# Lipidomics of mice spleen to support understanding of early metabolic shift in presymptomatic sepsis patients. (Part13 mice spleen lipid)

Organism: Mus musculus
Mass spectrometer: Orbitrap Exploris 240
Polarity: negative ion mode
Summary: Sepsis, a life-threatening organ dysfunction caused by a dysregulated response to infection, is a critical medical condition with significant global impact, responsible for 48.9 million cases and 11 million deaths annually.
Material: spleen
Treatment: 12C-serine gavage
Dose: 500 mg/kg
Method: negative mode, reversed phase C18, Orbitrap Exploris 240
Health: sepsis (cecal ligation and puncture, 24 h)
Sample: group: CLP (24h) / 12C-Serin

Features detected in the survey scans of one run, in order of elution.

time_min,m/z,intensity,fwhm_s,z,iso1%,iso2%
2.36,591.137,6.2e5,3,1,38,-
2.36,627.067,4.8e5,4,-,-,-
2.36,619.016,4.4e5,5,-,-,-
2.36,628.068,3.7e5,5,1,57,-
2.36,551.011,3.3e5,5,-,-,-
2.36,544.039,3.2e5,4,-,-,-
2.36,553.009,2.8e5,4,-,-,-
2.36,371.065,2.7e5,5,-,-,-
2.36,546.132,2.1e5,5,-,-,-
2.36,227.493,1.8e5,5,-,-,-
2.36,658.020,1.6e5,5,-,-,-
2.36,611.062,1.4e5,3,-,-,-
2.37,533.117,8.1e5,5,1,44,27
2.37,417.071,7.1e5,5,1,30,-
2.37,203.074,5.3e5,4,-,-,-
2.37,532.123,2.3e5,4,-,-,-
2.37,365.884,2.0e5,10,-,-,-
2.38,656.021,4.0e5,5,-,-,-
2.38,201.071,3.3e5,5,-,-,-
2.38,551.148,2.6e5,6,-,-,-
2.38,561.040,2.6e5,6,-,-,-
2.38,308.908,1.4e5,9,-,-,-
2.39,604.043,7.1e5,3,-,-,-
2.39,235.926,4.5e5,5,-,-,-
2.39,620.090,4.5e5,5,-,-,-
2.39,249.978,4.3e5,4,-,-,-
2.39,674.026,3.7e5,6,-,-,-
2.39,221.025,3.4e5,30,-,-,-
2.39,421.226,1.9e5,4,-,-,-
2.39,234.761,1.9e5,5,-,-,-
2.39,227.496,1.5e5,3,-,-,-
2.40,450.104,4.3e5,3,-,-,-
2.40,452.100,3.0e5,3,-,-,-
2.40,521.082,2.5e5,3,-,-,-
2.40,491.189,1.6e5,3,-,-,-
2.40,441.207,1.5e5,3,-,-,-
2.41,440.074,1.0e6,5,1,17,100
2.41,567.088,8.4e5,3,1,45,-
2.41,445.085,3.3e5,7,-,-,-
2.41,444.068,3.1e5,4,-,-,-
2.41,408.160,2.8e5,4,-,-,-
2.41,721.100,2.6e5,3,-,-,-
2.41,492.109,1.8e5,30,-,-,-
2.41,310.870,1.3e5,3,-,-,-
2.41,737.092,1.2e5,3,-,-,-
2.42,785.092,8.3e5,3,1,66,-
2.42,805.993,5.6e5,4,1,66,67
2.42,652.044,5.2e5,4,1,46,29
2.42,707.076,5.1e5,3,1,73,75
2.42,857.324,2.5e5,3,-,-,-
2.42,816.022,2.5e5,4,1,51,34
2.42,373.045,2.5e5,4,-,-,-
2.42,734.095,2.3e5,3,-,-,-
2.42,711.071,2.2e5,3,-,-,-
2.42,666.096,1.8e5,2,-,-,-
2.42,876.248,1.7e5,3,-,-,-
2.44,595.095,4.6e5,4,1,41,36
2.44,680.057,3.5e5,5,1,56,39
2.44,797.961,2.9e5,3,1,49,44
2.44,795.964,2.6e5,3,1,68,-
2.44,866.220,1.9e5,3,1,58,93
2.44,637.142,1.3e5,3,-,-,-
2.45,651.103,9.7e5,4,1,46,33
2.45,631.986,9.2e5,4,1,43,85
2.45,670.028,6.2e5,4,1,44,68
2.45,787.066,4.8e5,3,1,75,61
2.45,659.999,3.1e5,4,1,50,87
2.45,635.981,2.9e5,4,1,31,-
2.45,656.068,1.9e5,3,-,-,-
2.45,621.957,1.6e5,4,1,39,-
2.49,207.976,1.3e5,28,-,-,-
2.51,547.092,2.7e5,4,1,39,-
2.51,566.017,1.4e5,4,1,44,58
2.54,419.180,1.5e5,4,1,27,-
2.58,207.837,4.6e5,29,-,-,-
2.61,607.059,3.8e5,4,1,46,31
2.61,625.984,1.7e5,5,1,44,58
2.61,615.955,1.6e5,4,1,50,93
2.64,468.150,2.3e5,4,1,28,60
2.64,504.128,2.1e5,5,1,28,94
2.67,466.090,1.5e5,4,1,25,100
2.68,671.099,2.2e5,4,1,67,43
2.70,465.304,8.4e5,5,1,29,3
2.73,204.974,1.4e5,29,-,-,-
2.74,303.939,1.2e5,26,-,-,-
2.75,209.834,1.5e5,28,-,-,-
2.76,205.840,4.2e5,29,-,-,-
2.79,341.049,2.7e5,28,-,-,-
2.80,670.028,3.3e5,6,1,50,68
2.80,652.104,2.1e5,6,-,-,-
2.81,680.057,2.0e5,5,1,69,41
2.81,419.180,1.9e5,4,1,36,-
2.81,653.102,1.5e5,5,1,34,19
2.82,256.955,6.2e5,31,-,-,-
2.82,221.842,5.6e5,28,-,-,-
2.82,215.868,3.3e5,29,-,-,-
2.82,493.242,2.9e5,33,1,32,-
2.82,257.819,1.9e5,29,-,-,-
2.82,502.137,1.7e5,27,1,26,-
2.82,261.892,1.7e5,27,-,-,-
